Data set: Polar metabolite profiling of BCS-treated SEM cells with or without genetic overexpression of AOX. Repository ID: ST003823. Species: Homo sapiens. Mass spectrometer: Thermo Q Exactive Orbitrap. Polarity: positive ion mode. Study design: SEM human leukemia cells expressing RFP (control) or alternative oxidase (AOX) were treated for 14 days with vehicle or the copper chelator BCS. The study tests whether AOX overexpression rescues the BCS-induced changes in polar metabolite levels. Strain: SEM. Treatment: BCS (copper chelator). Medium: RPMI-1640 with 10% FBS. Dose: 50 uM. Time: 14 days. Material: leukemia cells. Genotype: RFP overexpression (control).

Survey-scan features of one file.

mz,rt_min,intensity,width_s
760.210,4.05,4.3e4,12
294.053,4.05,4.2e4,29
102.091,4.05,4.2e4,13
285.205,4.05,4.1e4,31
136.075,4.05,3.9e4,15
144.174,4.05,3.8e4,20
446.001,4.08,3.5e5,15
339.343,4.08,9.1e4,70
228.231,4.08,7.5e4,108
382.980,4.08,6.2e4,72
285.071,4.08,5.9e4,66
197.128,4.08,5.6e4,20
196.060,4.08,4.5e4,61
151.086,4.10,1.0e5,51
257.090,4.10,7.9e4,13
256.092,4.10,6.1e4,18
191.067,4.10,5.4e4,19
293.174,4.10,4.1e4,16
90.108,4.10,4.1e4,13
569.170,4.13,8.0e4,117
161.066,4.13,6.3e4,7
328.010,4.13,5.7e4,102
125.096,4.13,5.0e4,38
186.095,4.13,4.7e4,22
270.278,4.13,4.5e4,16
368.262,4.13,4.3e4,20
446.008,4.15,5.6e5,70
157.097,4.15,2.1e5,15
215.066,4.15,1.6e5,44
269.210,4.15,9.1e4,150
492.984,4.15,8.2e4,34
413.779,4.15,5.8e4,13
71.085,4.15,5.0e4,83
354.246,4.15,4.6e4,16
152.128,4.15,4.6e4,13
152.070,4.15,4.3e4,7
123.117,4.15,4.1e4,31
180.101,4.15,4.1e4,19
139.086,4.15,4.0e4,7
612.175,4.15,3.7e4,9
74.060,4.18,2.0e5,26
167.033,4.18,5.6e4,54
73.065,4.20,8.4e4,136
114.055,4.23,7.6e4,28
112.039,4.23,5.2e4,31
400.240,4.25,6.1e4,20
139.050,4.25,5.1e4,53
581.007,4.25,5.0e4,10
133.086,4.25,4.3e4,12
174.076,4.25,3.7e4,19
130.050,4.27,5.0e5,16
841.939,4.27,3.6e5,54
158.190,4.27,2.1e5,20
335.104,4.27,1.6e5,32
414.222,4.27,8.2e4,19
257.090,4.27,7.3e4,9
90.108,4.27,7.1e4,16
261.242,4.27,5.5e4,18
502.003,4.27,5.5e4,7
221.138,4.27,4.9e4,31
164.055,4.27,4.4e4,10
174.039,4.27,4.1e4,13
212.149,4.27,3.9e4,38
133.101,4.27,3.7e4,12
843.938,4.30,1.2e5,29
257.062,4.30,9.7e4,51
146.044,4.30,8.9e4,9
211.132,4.30,4.9e4,19
136.075,4.30,3.8e4,19
81.044,4.32,4.7e4,120
276.070,4.32,4.1e4,15
135.116,4.32,3.9e4,7
143.081,4.35,3.4e5,20
155.081,4.35,3.2e5,16
184.096,4.35,5.6e4,16
137.071,4.35,5.5e4,20
184.112,4.35,4.2e4,20
160.096,4.35,4.2e4,26
335.005,4.37,9.1e4,13
124.063,4.37,5.0e4,16
152.070,4.37,3.7e4,16
137.059,4.40,1.7e5,13
842.942,4.40,1.5e5,47
135.080,4.40,4.6e4,16
758.211,4.42,1.0e5,38
450.972,4.42,7.5e4,16
537.166,4.42,6.3e4,37
272.185,4.42,5.4e4,34
515.410,4.42,5.1e4,20
120.068,4.42,5.0e4,20
174.112,4.42,4.7e4,9
290.123,4.42,4.7e4,16
107.070,4.42,4.5e4,26
146.117,4.44,4.8e4,15
294.226,4.47,4.4e4,66
175.144,4.47,3.9e4,19
210.133,4.49,1.9e5,20
396.959,4.49,1.3e5,47
203.055,4.49,9.6e4,22
90.108,4.49,9.3e4,12
90.547,4.49,7.2e4,37
195.138,4.49,5.4e4,97
141.065,4.49,5.4e4,37
184.108,4.49,5.3e4,18
171.101,4.49,4.7e4,34
90.218,4.49,4.5e4,19
283.189,4.49,4.4e4,20
869.935,4.52,1.3e5,79
140.107,4.52,9.6e4,10
218.138,4.52,6.9e4,29
211.096,4.52,6.1e4,75
141.113,4.54,9.9e4,15
792.943,4.54,7.4e4,60
116.143,4.54,6.5e4,104
158.081,4.54,4.7e4,18
87.044,4.54,4.2e4,22
759.213,4.57,5.2e4,57
283.174,4.57,5.0e4,10
156.102,4.57,4.9e4,32
159.112,4.57,4.9e4,13
175.082,4.57,4.7e4,10
136.039,4.57,3.8e4,18
491.981,4.59,3.3e5,86
210.043,4.59,5.3e4,26
418.945,4.59,5.2e4,61
152.128,4.59,4.9e4,18
211.132,4.59,4.7e4,15
245.193,4.59,4.4e4,12
133.086,4.59,4.0e4,10
294.205,4.59,3.8e4,18
338.340,4.62,4.2e5,70
199.983,4.62,2.3e5,80
150.000,4.62,1.3e5,78
202.107,4.62,1.2e5,70
381.991,4.62,1.2e5,38
576.001,4.62,1.1e5,28
247.114,4.62,1.1e5,16
173.092,4.62,1.0e5,15
90.108,4.62,9.7e4,7
398.008,4.62,6.7e4,79
202.017,4.62,6.3e4,18
382.014,4.62,5.9e4,54
123.013,4.62,5.5e4,44
368.262,4.62,5.5e4,7
760.212,4.62,4.4e4,25
394.351,4.62,4.4e4,47
159.149,4.62,3.9e4,22
305.267,4.62,3.8e4,13
414.227,4.64,1.3e5,34
353.021,4.64,7.5e4,61
215.102,4.64,7.0e4,41
245.095,4.64,5.9e4,16
177.054,4.64,5.3e4,28
241.179,4.64,5.1e4,25
139.111,4.64,4.7e4,23
267.195,4.64,4.5e4,39
337.011,4.64,4.3e4,41
142.122,4.64,4.0e4,23
446.001,4.66,1.9e5,13
281.098,4.66,1.3e5,20
830.896,4.66,7.9e4,20
281.139,4.66,4.3e4,10
685.196,4.66,4.3e4,18
83.085,4.66,3.8e4,16
369.000,4.69,1.4e5,45
279.179,4.69,7.1e4,41
294.053,4.69,4.9e4,15
123.099,4.69,4.7e4,38
168.065,4.69,4.0e4,15
219.174,4.71,5.8e4,20
648.457,4.71,5.3e4,18
136.075,4.74,4.6e4,18
344.225,4.74,4.4e4,19
172.169,4.74,4.3e4,19
137.096,4.74,4.0e4,39
493.979,4.76,6.0e4,16
90.547,4.76,5.4e4,20
293.174,4.76,5.2e4,53
156.065,4.76,3.8e4,15
193.083,4.79,1.3e5,18
212.103,4.79,5.9e4,12
368.423,4.79,4.4e4,10
330.117,4.79,4.1e4,13
283.078,4.79,4.0e4,12
184.096,4.81,4.8e4,23
158.117,4.83,2.3e5,19
241.154,4.83,2.2e5,19
149.063,4.83,1.5e5,44
159.076,4.83,8.3e4,19
356.278,4.83,5.3e4,16
428.019,4.83,5.2e4,13
151.008,4.83,4.0e4,16
221.138,4.83,4.0e4,25
212.149,4.83,3.8e4,20
289.091,4.86,2.1e5,10
239.066,4.86,1.6e5,9
459.973,4.86,5.6e4,13
332.148,4.86,5.5e4,23
415.035,4.88,1.4e5,20
413.775,4.88,1.3e5,79
